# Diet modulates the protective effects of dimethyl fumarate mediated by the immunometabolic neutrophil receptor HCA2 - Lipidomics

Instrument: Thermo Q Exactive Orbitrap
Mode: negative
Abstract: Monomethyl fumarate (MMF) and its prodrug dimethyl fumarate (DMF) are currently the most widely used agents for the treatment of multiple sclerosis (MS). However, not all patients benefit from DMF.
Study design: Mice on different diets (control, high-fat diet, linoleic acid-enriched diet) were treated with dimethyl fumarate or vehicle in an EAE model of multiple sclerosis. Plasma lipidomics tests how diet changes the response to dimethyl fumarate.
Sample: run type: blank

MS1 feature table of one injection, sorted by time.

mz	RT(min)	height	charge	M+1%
1019.336	23.62	2.2e4	-	-
800.370	23.62	2.2e4	-	-
865.838	23.62	1.8e4	-	-
704.897	23.64	2.8e4	-	-
672.906	23.64	2.8e4	-	-
634.117	23.64	2.5e4	-	-
842.358	23.64	2.5e4	-	-
761.858	23.64	1.9e4	-	-
1207.798	23.64	1.7e4	-	-
1038.327	23.67	2.5e4	-	-
972.864	23.67	2.0e4	-	-
808.837	23.69	2.4e4	-	-
1241.026	23.69	2.3e4	-	-
1180.807	23.69	2.2e4	-	-
1123.776	23.71	2.6e4	-	-
933.826	23.71	2.3e4	-	-
965.822	23.71	2.3e4	-	-
1211.993	23.71	2.2e4	-	-
1269.779	23.71	2.2e4	-	-
1273.764	23.71	2.0e4	1	119
834.908	23.71	1.7e4	-	-
1135.793	23.74	2.8e4	-	-
672.860	23.74	2.0e4	-	-
724.840	23.74	1.7e4	-	-
974.056	23.74	1.6e4	-	-
1034.301	23.74	1.6e4	-	-
1390.208	23.76	2.7e4	-	-
1250.780	23.76	2.2e4	-	-
1302.767	23.76	1.9e4	-	-
706.426	23.76	1.8e4	-	-
892.811	23.78	2.4e4	-	-
606.898	23.78	2.0e4	-	-
639.856	23.78	1.5e4	-	-
1231.790	23.80	2.3e4	-	-
1161.775	23.80	1.8e4	-	-
1267.053	23.80	1.6e4	-	-
678.395	23.83	2.5e4	-	-
265.148	23.83	2.5e4	-	-
1362.176	23.83	2.3e4	-	-
1184.960	23.83	2.1e4	-	-
864.919	23.83	2.1e4	-	-
1251.053	23.83	2.1e4	-	-
1337.761	23.83	2.0e4	-	-
821.893	23.83	2.0e4	-	-
1058.770	23.83	2.0e4	-	-
861.351	23.83	2.0e4	-	-
1128.897	23.83	1.9e4	-	-
932.320	23.83	1.7e4	-	-
910.345	23.83	1.7e4	-	-
1007.315	23.85	2.5e4	-	-
1109.028	23.85	2.2e4	-	-
974.815	23.85	2.2e4	-	-
1055.056	23.85	2.1e4	-	-
705.431	23.87	2.8e4	-	-
1417.237	23.87	2.8e4	-	-
715.460	23.87	2.7e4	-	-
1223.024	23.87	2.4e4	-	-
1031.318	23.87	2.3e4	-	-
937.073	23.87	2.3e4	-	-
374.906	23.87	1.9e4	-	-
1075.302	23.90	2.3e4	-	-
1046.750	23.90	2.2e4	-	-
922.795	23.90	1.9e4	-	-
1143.291	23.90	1.6e4	-	-
1101.797	23.92	2.8e4	-	-
944.340	23.92	2.4e4	-	-
1209.787	23.92	2.3e4	-	-
869.345	23.92	1.9e4	-	-
1248.791	23.94	2.4e4	-	-
1114.307	23.94	2.0e4	-	-
1315.759	23.94	1.9e4	-	-
639.857	23.97	2.1e4	-	-
1338.758	23.97	1.7e4	-	-
990.783	23.99	2.5e4	-	-
1112.740	23.99	1.8e4	-	-
838.080	24.01	2.7e4	-	-
740.849	24.01	2.7e4	-	-
865.838	24.01	2.5e4	-	-
696.879	24.01	2.2e4	-	-
788.522	24.03	2.3e4	-	-
1311.763	24.03	2.3e4	-	-
925.820	24.03	2.2e4	-	-
944.812	24.03	2.0e4	-	-
816.553	24.03	1.8e4	-	-
657.865	24.03	1.4e4	-	-
1215.803	24.06	2.6e4	-	-
562.899	24.06	2.4e4	-	-
699.375	24.06	2.4e4	-	-
1240.023	24.06	2.3e4	-	-
1354.760	24.06	2.3e4	-	-
970.341	24.06	2.0e4	-	-
892.810	24.06	1.9e4	-	-
904.875	24.08	2.7e4	-	-
986.878	24.08	2.6e4	-	-
1417.236	24.08	2.5e4	-	-
1003.786	24.08	2.3e4	-	-
480.954	24.08	2.2e4	-	-
1462.710	24.08	2.2e4	-	-
732.383	24.08	2.1e4	-	-
460.330	24.08	2.0e4	-	-
